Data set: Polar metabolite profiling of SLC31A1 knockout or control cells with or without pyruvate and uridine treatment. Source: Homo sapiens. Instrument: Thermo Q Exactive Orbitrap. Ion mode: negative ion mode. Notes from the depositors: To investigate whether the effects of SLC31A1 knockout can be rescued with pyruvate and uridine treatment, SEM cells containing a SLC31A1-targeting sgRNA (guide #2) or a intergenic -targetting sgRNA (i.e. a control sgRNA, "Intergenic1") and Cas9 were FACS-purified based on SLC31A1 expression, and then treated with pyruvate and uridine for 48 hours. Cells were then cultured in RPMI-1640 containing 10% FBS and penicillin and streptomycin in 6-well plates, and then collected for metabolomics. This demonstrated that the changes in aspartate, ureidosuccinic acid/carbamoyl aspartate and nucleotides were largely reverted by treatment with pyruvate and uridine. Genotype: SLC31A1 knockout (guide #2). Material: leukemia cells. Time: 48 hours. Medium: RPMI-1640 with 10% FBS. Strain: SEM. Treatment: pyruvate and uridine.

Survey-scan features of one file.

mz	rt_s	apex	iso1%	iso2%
80.965	16	5.0e5	-	-
138.020	19	5.4e5	-	-
80.965	26	4.9e5	-	-
80.965	46	5.5e5	-	-
80.965	53	5.5e5	-	-
80.965	76	5.6e5	-	-
865.510	87	1.8e5	58	-
819.524	87	1.3e5	-	-
867.524	87	1.1e5	-	-
821.538	87	7.7e4	-	-
534.303	88	9.8e4	-	-
465.305	88	8.4e4	32	-
747.522	89	4.7e5	-	-
834.534	89	4.1e5	75	-
810.535	89	3.3e5	39	-
484.306	89	3.3e5	27	-
857.526	89	1.8e5	-	-
911.570	89	1.4e5	-	-
775.556	89	1.3e5	-	-
773.540	89	9.8e4	-	-
626.274	90	2.0e5	-	-
788.552	90	1.2e6	46	-
325.185	90	1.1e6	21	-
883.541	90	8.7e5	52	-
129.019	90	4.6e5	-	-
836.552	90	4.2e5	43	-
786.536	90	3.5e5	48	-
838.567	90	3.0e5	47	-
760.520	90	2.9e5	40	-
861.558	90	2.3e5	53	-
812.549	90	1.7e5	-	-
98.398	90	1.5e5	-	-
863.572	90	1.4e5	-	-
434.309	90	9.8e4	-	-
913.586	90	9.7e4	-	-
298.943	90	9.4e4	-	-
654.305	91	1.0e6	30	6
311.169	91	1.0e6	17	-
393.770	91	1.3e5	30	-
294.982	91	8.6e4	-	-
750.551	92	4.8e5	-	-
297.154	92	4.7e5	20	-
748.533	92	3.6e5	44	-
312.291	92	2.9e5	27	-
339.201	92	2.6e5	-	-
738.512	92	1.7e5	-	-
328.286	92	1.6e5	-	-
225.010	92	1.5e5	-	-
774.547	92	1.4e5	-	-
746.516	92	1.3e5	-	-
463.265	92	1.2e5	-	-
776.563	92	1.1e5	-	-
282.281	92	1.0e5	-	-
261.996	92	8.4e4	-	-
791.550	92	8.0e4	-	-
426.989	93	3.1e5	-	-
341.061	93	1.5e5	-	-
506.979	93	1.2e5	-	-
306.026	93	1.1e5	-	-
265.029	93	1.2e6	16	-
766.547	93	1.0e6	39	17
276.988	93	9.6e5	17	10
275.979	93	8.5e5	-	-
764.530	93	6.8e5	37	-
722.517	93	5.3e5	39	-
259.984	93	4.4e5	-	-
485.992	93	3.2e5	-	-
284.260	93	3.2e5	-	-
122.991	93	2.9e5	-	-
248.080	93	2.5e5	-	-
290.991	93	2.4e5	-	-
257.990	93	2.4e5	-	-
94.114	93	2.2e5	-	-
892.577	93	2.0e5	-	-
108.003	93	2.0e5	-	-
210.041	93	1.8e5	-	-
743.546	93	1.5e5	-	-
289.980	93	1.4e5	-	-
269.249	93	1.2e5	-	-
740.527	93	1.2e5	-	-
230.995	93	1.1e5	-	-
229.986	93	1.0e5	-	-
416.948	93	1.0e5	-	-
182.028	93	9.9e4	-	-
268.983	93	7.7e4	-	-
224.003	94	4.4e5	-	-
447.136	94	4.1e5	22	-
281.249	94	3.0e5	30	-
383.000	94	2.1e5	-	-
422.769	94	1.7e5	-	-
316.011	94	9.4e4	-	-
180.013	94	8.0e5	-	-
336.328	94	6.4e5	26	-
420.034	94	5.5e5	14	-
212.003	94	5.0e5	-	-
305.019	94	3.1e5	-	-
179.017	94	2.8e5	-	-
168.966	94	2.8e5	-	-
456.966	94	2.8e5	-	-
337.013	94	2.4e5	-	-
94.753	94	2.3e5	-	-
105.751	94	2.1e5	-	-
843.566	94	2.0e5	-	-
872.606	94	1.9e5	-	-
135.986	94	1.9e5	-	-
363.978	94	1.7e5	-	-
828.580	94	1.7e5	-	-
239.060	94	1.3e5	-	-
866.562	94	1.3e5	-	-
854.599	94	1.2e5	-	-
154.963	94	1.1e5	-	-
297.244	94	1.0e5	-	-
168.984	94	9.6e4	-	-
425.995	96	1.5e6	22	-
408.981	96	7.5e5	28	21
391.025	96	4.8e5	23	-
260.993	96	4.8e5	-	-
455.972	96	2.8e5	-	-
348.038	96	2.4e5	-	-
379.072	96	2.2e5	-	-
422.760	96	1.9e5	-	-
378.806	96	1.7e5	-	-
241.217	96	1.4e5	-	-
698.562	96	1.2e5	-	-
388.061	96	1.1e5	-	-
289.024	96	9.8e4	-	-
798.254	96	3.2e5	44	-
742.543	96	2.9e5	-	-
274.003	96	2.6e5	-	-
185.969	96	2.4e5	-	-
223.029	96	1.4e5	-	-
318.998	96	1.4e5	-	-
816.544	96	9.6e4	-	-
244.986	96	8.2e4	-	-
846.594	97	9.7e5	52	-
309.171	97	7.6e5	23	-
792.545	97	6.8e5	49	-
818.560	97	5.8e5	-	-
868.578	97	5.8e5	56	-
870.593	97	5.7e5	56	-
842.563	97	4.7e5	-	-
135.030	97	4.7e5	-	-
844.578	97	3.3e5	38	-
227.202	97	3.0e5	-	-
239.129	97	1.4e5	-	-
383.008	97	1.3e5	-	-
233.155	97	1.3e5	-	-
790.532	97	1.3e5	-	-
503.974	97	1.2e5	-	-
867.566	97	1.1e5	-	-
156.001	97	9.2e4	-	-
251.483	97	8.5e4	-	-
271.228	97	7.6e4	-	-
894.593	99	1.9e5	51	-
896.608	99	1.5e5	-	-
108.003	99	1.3e5	-	-
819.563	100	2.9e5	-	-
269.140	100	1.6e5	-	-
137.024	100	8.5e4	-	-
861.620	100	8.4e4	-	-
699.501	100	8.2e4	56	-
205.160	102	1.9e5	-	-
794.556	102	1.8e5	-	-
258.008	102	1.5e5	-	-
761.552	102	1.0e5	-	-
116.929	102	9.2e4	-	-
893.580	102	8.7e4	-	-
820.576	103	1.6e6	52	17
763.567	103	6.2e5	49	13
129.019	103	4.0e5	-	-
860.617	103	1.5e5	-	-
806.560	103	1.2e5	-	-
153.991	103	1.1e5	-	-
873.610	103	9.0e4	66	-
112.999	103	7.7e4	-	-
163.077	103	7.5e4	-	-
498.289	104	2.4e5	27	-
185.112	105	8.3e4	-	-
71.014	105	7.5e4	-	-
584.359	106	1.6e5	37	-
116.035	106	9.0e4	-	-
426.989	107	1.6e5	-	-
838.567	108	1.2e5	-	-
154.002	108	1.2e5	-	-
848.010	109	1.1e6	-	-
135.030	109	4.7e5	-	-
226.007	109	1.9e5	-	-
378.974	109	1.9e5	-	-
422.958	109	1.8e5	-	-
153.992	109	1.7e5	-	-
423.231	109	1.4e5	-	-
94.114	109	1.3e5	-	-
856.613	109	1.1e5	-	-
182.028	109	1.1e5	-	-
93.035	109	1.1e5	-	-
836.550	109	9.3e4	-	-
154.963	109	8.7e4	-	-
851.006	109	8.2e4	-	-
226.108	109	8.0e4	-	-
888.571	109	8.0e4	-	-
248.582	109	8.0e4	-	-
810.534	109	8.0e4	-	-
106.995	109	7.8e4	-	-
556.327	109	7.6e4	-	-
423.057	110	3.8e5	-	-
751.554	111	2.3e5	-	-
334.001	111	1.1e5	-	-
551.959	111	9.4e4	-	-
349.978	112	2.3e5	-	-
639.902	112	9.8e4	-	-
505.970	112	8.2e4	-	-
456.973	112	4.0e5	20	45
154.996	112	1.5e5	-	-
112.988	112	1.1e5	-	-
774.549	112	8.5e4	-	-
273.478	112	8.2e4	-	-
423.027	114	3.5e5	-	-
503.972	114	1.5e5	-	-
332.975	114	1.3e5	-	-
251.483	114	1.1e5	-	-
383.008	115	1.0e5	-	-
416.948	115	8.8e4	-	-
834.590	115	8.2e4	-	-
393.022	116	1.9e5	27	-
423.225	116	1.2e5	-	-
354.963	116	1.1e5	-	-
422.920	116	1.0e5	-	-
378.942	116	9.7e4	-	-
123.015	117	2.1e5	-	-
229.986	117	8.7e4	-	-
336.012	117	8.0e4	-	-
138.002	118	5.9e5	-	-
848.609	118	5.8e5	-	-
352.982	118	1.9e5	-	-
334.001	118	1.1e5	-	-
376.973	118	7.7e4	-	-
116.928	118	7.5e4	-	-
171.139	120	7.1e5	-	-
140.018	120	1.5e5	-	-
262.064	120	8.1e4	-	-
279.045	121	4.5e5	-	-
289.102	121	4.5e5	20	-
591.946	121	7.5e4	-	-
124.023	121	1.1e5	-	-
165.041	123	4.0e5	-	-
770.060	123	2.7e5	51	20
212.012	123	2.6e5	-	-
185.155	123	1.5e5	-	-
153.992	123	1.4e5	-	-
112.988	123	1.3e5	-	-
131.035	123	9.5e4	-	-
115.040	123	9.3e4	-	-
177.092	123	8.9e4	-	-
379.204	123	8.2e4	-	-
333.092	124	1.5e6	18	6
120.999	124	5.4e5	-	-
158.127	124	1.9e5	-	-
199.983	124	9.7e4	-	-
422.958	124	9.6e4	-	-
163.077	124	8.9e4	-	-
201.113	124	8.9e4	-	-
413.064	124	8.6e4	-	-
172.143	124	7.6e4	-	-
348.047	125	1.8e5	-	-
242.176	125	1.4e6	-	-
143.108	125	1.1e6	9	-
209.009	125	3.2e5	-	-
197.996	125	2.1e5	-	-
393.982	125	1.7e5	-	-
806.597	125	1.0e5	-	-
214.009	125	9.1e4	-	-
221.082	125	8.3e4	-	-
154.087	125	7.9e4	-	-
457.054	127	4.0e5	21	-
272.063	127	3.8e5	21	9
378.023	127	2.6e5	-	-
268.073	127	4.0e5	19	-
849.613	127	2.9e5	-	-
448.307	127	2.2e5	-	-
295.898	127	2.1e5	-	-
323.035	127	1.5e5	-	-
304.056	127	1.0e5	-	-
561.970	127	8.4e4	-	-
129.092	128	1.0e6	-	-
151.010	128	1.8e5	-	-
243.180	128	1.6e5	-	-
254.052	128	1.5e5	-	-
272.050	128	1.1e5	-	-
482.254	128	1.1e5	-	-
116.035	128	9.7e4	-	-
142.999	128	8.7e4	-	-
316.040	128	8.6e4	-	-
318.986	128	8.0e4	-	-
168.984	128	7.8e4	-	-
570.041	130	2.9e5	36	-
185.987	130	1.3e5	-	-
149.042	130	1.2e5	-	-
284.050	130	1.1e5	-	-
778.578	130	9.8e4	-	-
449.311	130	8.0e4	-	-
150.020	130	7.5e4	-	-
226.181	131	1.9e5	-	-
123.010	131	1.6e5	-	-
649.989	131	1.5e5	36	-
71.890	131	1.3e5	-	-
765.534	131	1.1e5	-	-
527.034	131	9.9e4	-	-
185.119	131	9.4e4	-	-
647.991	133	9.0e5	-	-
148.988	133	2.9e5	-	-
228.161	133	1.9e5	-	-
182.038	133	1.4e5	-	-
206.004	133	1.3e5	-	-
112.986	133	1.2e5	-	-
716.528	133	1.1e5	-	-
179.003	133	1.0e5	-	-
149.003	133	1.0e5	-	-
138.056	133	1.0e5	-	-
482.756	133	8.1e4	69	-
121.998	133	7.7e4	-	-
199.976	134	1.5e6	10	35
126.996	134	1.2e6	9	34
648.986	134	5.2e5	-	-
236.002	134	4.8e5	16	-
182.046	134	4.4e5	-	-
277.029	134	4.1e5	10	-
141.983	134	4.1e5	-	-
197.013	134	4.0e5	-	-
178.984	134	3.7e5	-	-
744.558	134	3.2e5	50	-
503.981	134	2.8e5	30	-
192.013	134	2.8e5	-	-
320.089	134	1.8e5	32	-
172.991	134	7.9e4	-	-
194.006	134	7.7e4	-	-
125.988	136	1.6e6	-	-
127.985	136	4.9e5	-	-
148.999	136	3.1e5	-	-
123.010	136	2.2e5	-	-
178.928	136	1.8e5	-	-
135.100	136	1.6e5	-	-
153.023	136	1.5e5	-	-
199.010	136	1.3e5	-	-
183.103	136	1.2e5	-	-
89.027	136	1.1e5	-	-
163.077	136	1.1e5	-	-
443.039	136	1.0e5	-	-
223.980	136	8.3e4	-	-
396.034	137	1.1e5	-	-
177.031	137	1.3e6	10	-
115.076	137	1.1e6	-	-
109.041	137	2.4e5	-	-
150.044	137	2.3e5	-	-
167.046	137	1.7e5	-	-
518.052	137	1.6e5	-	-
279.992	137	1.5e5	-	-
105.046	137	1.5e5	-	-
515.982	137	1.4e5	38	-
143.980	137	1.1e5	-	-
350.985	137	9.9e4	-	-
121.998	137	9.6e4	-	-
285.995	137	8.2e4	-	-
385.035	139	2.6e5	18	-
661.058	139	1.2e6	32	16
475.111	139	1.0e6	32	5
107.061	139	5.8e5	13	-
133.041	139	5.2e5	-	-
137.024	139	2.9e5	-	-
497.093	139	2.7e5	21	5
88.004	139	2.6e5	-	-
253.047	139	2.3e5	-	-
312.996	139	2.0e5	-	-
117.046	139	1.6e5	-	-
173.119	139	1.5e5	-	-
267.099	139	1.3e5	-	-
584.111	139	1.2e5	35	-
392.056	139	1.2e5	-	-
210.041	139	1.1e5	-	-
477.037	139	1.1e5	-	-
683.043	139	8.0e4	25	-
254.698	139	7.5e4	-	-
381.982	140	8.1e5	-	-
491.106	140	8.7e4	18	-
229.023	140	1.3e5	-	-
157.087	140	1.3e5	-	-
140.035	140	9.9e4	-	-
163.985	140	9.8e4	-	-
722.516	140	9.4e4	-	-
182.987	142	2.7e5	-	-
93.035	142	2.4e5	-	-
95.025	142	1.2e5	-	-
382.984	142	1.1e5	-	-
202.109	142	1.0e5	-	-
200.979	142	8.6e4	-	-
121.998	143	1.2e5	-	-
380.056	145	3.5e5	22	-
112.040	145	1.3e5	-	-
166.015	145	1.3e5	-	-
120.994	145	1.1e5	-	-
119.061	145	1.0e5	-	-
